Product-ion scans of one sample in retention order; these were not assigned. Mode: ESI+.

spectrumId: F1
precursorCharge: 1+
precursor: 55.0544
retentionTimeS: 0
peak_mz: [51.0231, 53.0025, 53.0389, 55.0545]
relInt: [11, 186, 367, 1000]

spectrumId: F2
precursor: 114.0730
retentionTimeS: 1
peak_mz: [55.9346, 72.0807, 72.9370, 73.0467, 90.9475, 91.0572, 108.9581]
relInt: [11, 32, 1000, 35, 652, 144, 172]

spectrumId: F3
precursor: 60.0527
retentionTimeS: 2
peak_mz: [54.0059, 60.0527]
relInt: [11, 1000]

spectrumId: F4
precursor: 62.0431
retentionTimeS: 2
peak_mz: [51.3888, 57.0523, 59.5213, 62.0431]
relInt: [38, 47, 82, 1000]

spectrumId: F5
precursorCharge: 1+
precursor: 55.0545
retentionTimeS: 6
peak_mz: [51.0232, 53.0025, 53.0389, 55.0545]
relInt: [8, 156, 366, 1000]

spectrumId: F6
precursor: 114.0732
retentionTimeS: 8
peak_mz: [55.9346, 72.0808, 72.9371, 73.0467, 90.9476, 91.0573, 108.9581]
relInt: [10, 33, 1000, 31, 641, 138, 177]

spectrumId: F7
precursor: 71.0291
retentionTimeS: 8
peak_mz: [50.5161, 52.5038, 54.9991, 55.9347, 57.8365, 58.9981, 59.5213, 60.0217, 60.3718, 64.9406, 68.5264, 69.0271, 71.0291]
relInt: [57, 50, 52, 118, 52, 171, 1000, 115, 59, 64, 795, 93, 688]

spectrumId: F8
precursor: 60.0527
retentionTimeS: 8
peak_mz: [60.0446, 60.0527, 60.0810]
relInt: [1000, 883, 560]

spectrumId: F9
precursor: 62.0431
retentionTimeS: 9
peak_mz: [55.2334, 56.1820, 56.8986, 57.8198, 59.5213, 60.1331, 62.0432]
relInt: [49, 41, 40, 36, 91, 39, 1000]

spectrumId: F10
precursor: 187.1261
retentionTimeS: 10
peak_mz: [51.0096, 55.9347, 83.0854, 88.0214, 116.9660, 128.9512, 144.9610, 146.9618, 163.9402, 174.0461, 181.9510, 187.1264]
relInt: [53, 133, 130, 962, 110, 89, 521, 98, 109, 63, 125, 1000]

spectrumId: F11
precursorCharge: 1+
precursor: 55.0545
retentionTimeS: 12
peak_mz: [51.0233, 51.0296, 52.0808, 53.0025, 53.0389, 55.0545]
relInt: [18, 7, 7, 155, 364, 1000]

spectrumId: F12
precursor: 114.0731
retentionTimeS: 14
peak_mz: [72.0808, 72.9370, 73.0467, 90.9475, 91.0572, 108.9581]
relInt: [29, 1000, 34, 638, 150, 158]

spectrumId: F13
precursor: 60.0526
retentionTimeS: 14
peak_mz: [60.0446, 60.0527, 60.0810]
relInt: [1000, 771, 567]

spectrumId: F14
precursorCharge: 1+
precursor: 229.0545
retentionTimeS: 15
peak_mz: [116.9660, 144.9609, 187.0082, 229.0535]
relInt: [100, 1000, 276, 78]

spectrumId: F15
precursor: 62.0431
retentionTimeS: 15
peak_mz: [59.5211, 62.0432]
relInt: [68, 1000]

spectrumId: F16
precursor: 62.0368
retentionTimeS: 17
peak_mz: [59.5212, 62.0368]
relInt: [177, 1000]

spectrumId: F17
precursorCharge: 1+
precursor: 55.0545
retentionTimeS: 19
peak_mz: [51.0233, 53.0025, 53.0389, 55.0545]
relInt: [12, 160, 371, 1000]

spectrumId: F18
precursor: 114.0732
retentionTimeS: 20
peak_mz: [55.9346, 72.0807, 72.9370, 73.0467, 90.9475, 91.0572, 108.9581]
relInt: [13, 29, 1000, 42, 658, 161, 178]

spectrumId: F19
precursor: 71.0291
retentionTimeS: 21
peak_mz: [50.5161, 53.0025, 53.0389, 58.9980, 59.5212, 62.6325, 64.5322, 68.5264, 69.0276, 71.0290]
relInt: [63, 106, 47, 201, 1000, 48, 52, 531, 50, 704]

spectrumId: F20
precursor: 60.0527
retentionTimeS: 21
peak_mz: [50.9342, 60.0527]
relInt: [10, 1000]

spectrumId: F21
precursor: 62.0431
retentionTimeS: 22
peak_mz: [51.0865, 55.6735, 57.0208, 59.5213, 59.6850, 62.0432]
relInt: [34, 42, 38, 111, 39, 1000]

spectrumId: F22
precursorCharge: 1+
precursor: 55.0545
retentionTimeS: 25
peak_mz: [51.0232, 53.0025, 53.0389, 55.0545]
relInt: [19, 156, 394, 1000]

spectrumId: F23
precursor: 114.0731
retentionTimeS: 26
peak_mz: [55.9346, 72.0807, 72.9370, 73.0466, 90.9475, 91.0572, 108.9581]
relInt: [11, 28, 1000, 30, 663, 154, 163]

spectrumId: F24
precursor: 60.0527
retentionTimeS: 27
peak_mz: [60.0446, 60.0527, 60.0809]
relInt: [1000, 924, 611]

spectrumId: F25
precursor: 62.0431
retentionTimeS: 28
peak_mz: [59.5213, 62.0431]
relInt: [42, 1000]

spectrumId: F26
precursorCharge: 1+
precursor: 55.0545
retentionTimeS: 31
peak_mz: [50.0091, 51.0232, 53.0025, 53.0389, 55.0545]
relInt: [6, 11, 152, 315, 1000]

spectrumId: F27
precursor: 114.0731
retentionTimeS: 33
peak_mz: [55.9346, 72.0807, 72.9370, 73.0466, 90.9475, 91.0572, 108.9581]
relInt: [13, 35, 1000, 28, 643, 137, 171]

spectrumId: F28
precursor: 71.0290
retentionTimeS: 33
peak_mz: [53.0026, 53.9394, 54.0341, 56.7317, 56.9650, 58.9980, 59.5213, 60.3598, 62.1865, 66.8301, 68.2261, 68.5264, 71.0291]
relInt: [79, 52, 81, 50, 68, 179, 1000, 49, 50, 57, 59, 669, 439]

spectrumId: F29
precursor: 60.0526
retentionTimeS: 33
peak_mz: [59.9611, 60.0446, 60.0527, 60.0810]
relInt: [10, 1000, 752, 535]

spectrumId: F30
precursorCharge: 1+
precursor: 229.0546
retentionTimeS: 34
peak_mz: [88.0309, 116.9661, 144.9608, 187.0081, 229.0518]
relInt: [43, 139, 1000, 234, 113]

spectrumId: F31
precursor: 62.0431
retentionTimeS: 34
peak_mz: [59.5213, 62.0432]
relInt: [135, 1000]

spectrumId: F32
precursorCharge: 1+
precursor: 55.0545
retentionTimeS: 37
peak_mz: [51.0233, 53.0025, 53.0389, 55.0545]
relInt: [13, 146, 365, 1000]

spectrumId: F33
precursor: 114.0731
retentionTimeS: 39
peak_mz: [55.9345, 72.0807, 72.9370, 73.0467, 90.9475, 91.0572, 108.9581]
relInt: [13, 31, 1000, 38, 666, 144, 167]

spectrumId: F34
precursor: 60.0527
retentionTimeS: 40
peak_mz: [51.9446, 54.0057, 60.0527]
relInt: [8, 14, 1000]

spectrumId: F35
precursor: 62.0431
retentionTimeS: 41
peak_mz: [50.6432, 56.5614, 59.5213, 59.6417, 62.0432]
relInt: [39, 37, 117, 47, 1000]

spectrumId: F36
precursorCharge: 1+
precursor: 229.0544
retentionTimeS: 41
peak_mz: [96.0792, 116.9660, 144.9610, 187.0077, 229.0523]
relInt: [45, 186, 1000, 352, 103]

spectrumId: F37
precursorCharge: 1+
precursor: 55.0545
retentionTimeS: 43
peak_mz: [51.0232, 53.0025, 53.0389, 55.0545]
relInt: [16, 150, 362, 1000]

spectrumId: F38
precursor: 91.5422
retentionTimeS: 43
peak_mz: [61.0106, 62.9898, 65.0388, 72.9371, 73.0467, 73.0840, 79.0209, 81.0002]
relInt: [135, 61, 191, 1000, 675, 63, 164, 123]

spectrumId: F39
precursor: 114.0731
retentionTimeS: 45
peak_mz: [55.9346, 72.0806, 72.9370, 73.0467, 90.9475, 91.0572, 108.9581]
relInt: [11, 31, 1000, 35, 632, 149, 167]

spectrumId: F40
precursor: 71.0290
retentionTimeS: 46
peak_mz: [53.0025, 55.9346, 56.7763, 56.9650, 58.9981, 59.5213, 59.9987, 60.0217, 62.6628, 68.5264, 71.0291]
relInt: [106, 124, 48, 86, 134, 1000, 61, 52, 46, 595, 552]

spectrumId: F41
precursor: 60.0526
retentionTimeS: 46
peak_mz: [59.9612, 60.0446, 60.0527, 60.0809]
relInt: [11, 1000, 953, 639]

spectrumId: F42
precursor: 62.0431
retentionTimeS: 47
peak_mz: [59.5213, 62.0432]
relInt: [49, 1000]

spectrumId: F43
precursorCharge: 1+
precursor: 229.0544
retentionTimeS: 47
peak_mz: [110.1225, 116.9660, 136.9909, 144.9609, 187.0071, 229.0529]
relInt: [45, 180, 50, 1000, 279, 135]

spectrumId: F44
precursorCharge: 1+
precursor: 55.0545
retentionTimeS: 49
peak_mz: [51.0233, 53.0025, 53.0389, 55.0545]
relInt: [10, 161, 388, 1000]

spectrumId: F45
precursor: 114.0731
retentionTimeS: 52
peak_mz: [68.0495, 72.0807, 72.9370, 73.0467, 90.9475, 91.0572, 108.9581]
relInt: [10, 37, 1000, 37, 646, 158, 177]

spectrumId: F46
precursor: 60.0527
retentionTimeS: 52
peak_mz: [52.9486, 54.0057, 60.0527]
relInt: [7, 10, 1000]

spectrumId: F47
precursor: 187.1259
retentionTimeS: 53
peak_mz: [55.9346, 83.0855, 88.0213, 105.9346, 116.9659, 144.9610, 163.9397, 181.9505, 187.1261]
relInt: [85, 144, 959, 140, 149, 404, 105, 172, 1000]

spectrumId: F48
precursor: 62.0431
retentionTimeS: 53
peak_mz: [58.9981, 59.5214, 62.0432]
relInt: [56, 80, 1000]

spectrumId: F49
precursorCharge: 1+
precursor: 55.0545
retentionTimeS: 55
peak_mz: [51.0233, 53.0025, 53.0389, 55.0545]
relInt: [14, 162, 379, 1000]

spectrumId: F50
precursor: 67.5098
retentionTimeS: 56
peak_mz: [51.5938, 56.9650, 57.5920, 58.5047, 62.5936, 65.0387]
relInt: [53, 1000, 55, 70, 60, 161]

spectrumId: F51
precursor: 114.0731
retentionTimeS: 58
peak_mz: [55.9346, 72.0807, 72.9371, 73.0467, 90.9476, 91.0572, 108.9582]
relInt: [10, 31, 1000, 31, 628, 145, 179]

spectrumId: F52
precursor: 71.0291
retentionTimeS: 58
peak_mz: [53.0025, 54.6021, 55.9345, 56.9649, 58.9980, 59.5213, 59.8759, 60.0218, 62.1066, 63.2125, 68.5264, 71.0290]
relInt: [111, 53, 112, 53, 123, 1000, 61, 102, 48, 51, 532, 684]

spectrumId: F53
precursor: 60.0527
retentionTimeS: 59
peak_mz: [54.0062, 57.0197, 60.0527]
relInt: [9, 9, 1000]

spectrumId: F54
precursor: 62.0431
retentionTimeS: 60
peak_mz: [50.2734, 53.9422, 59.5213, 62.0432]
relInt: [39, 38, 130, 1000]

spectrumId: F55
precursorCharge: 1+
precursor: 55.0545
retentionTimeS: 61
peak_mz: [53.0025, 53.0389, 55.0545]
relInt: [168, 366, 1000]

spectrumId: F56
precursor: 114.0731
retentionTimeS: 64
peak_mz: [72.0807, 72.9370, 73.0468, 90.9475, 91.0572, 108.9581]
relInt: [29, 1000, 33, 654, 159, 173]

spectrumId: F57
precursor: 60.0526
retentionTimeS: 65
peak_mz: [52.9249, 54.0058, 60.0527]
relInt: [8, 13, 1000]

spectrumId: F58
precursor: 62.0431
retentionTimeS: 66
peak_mz: [59.5213, 62.0431]
relInt: [89, 1000]

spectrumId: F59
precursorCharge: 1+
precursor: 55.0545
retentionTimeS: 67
peak_mz: [51.0232, 53.0025, 53.0389, 55.0545]
relInt: [15, 155, 373, 1000]

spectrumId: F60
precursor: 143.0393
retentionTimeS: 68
peak_mz: [56.9426, 69.0335, 72.0443, 72.9369, 73.9373, 78.9968, 83.9295, 87.0915, 90.9473, 91.9479, 97.0074, 102.0130, 113.9635, 114.9650, 116.9660, 118.9672, 119.9509, 120.0234, 125.0232, 131.9744, 132.9757, 133.0074]
relInt: [31, 31, 28, 108, 63, 28, 41, 34, 91, 52, 205, 50, 75, 111, 35, 47, 89, 1000, 97, 30, 135, 52]

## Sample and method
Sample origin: Homo sapiens
Preparation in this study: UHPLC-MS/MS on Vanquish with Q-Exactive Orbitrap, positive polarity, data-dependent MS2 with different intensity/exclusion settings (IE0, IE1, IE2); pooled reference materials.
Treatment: omnivore diet
Method: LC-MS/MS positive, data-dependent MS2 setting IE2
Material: stool
Extract: wet
Title: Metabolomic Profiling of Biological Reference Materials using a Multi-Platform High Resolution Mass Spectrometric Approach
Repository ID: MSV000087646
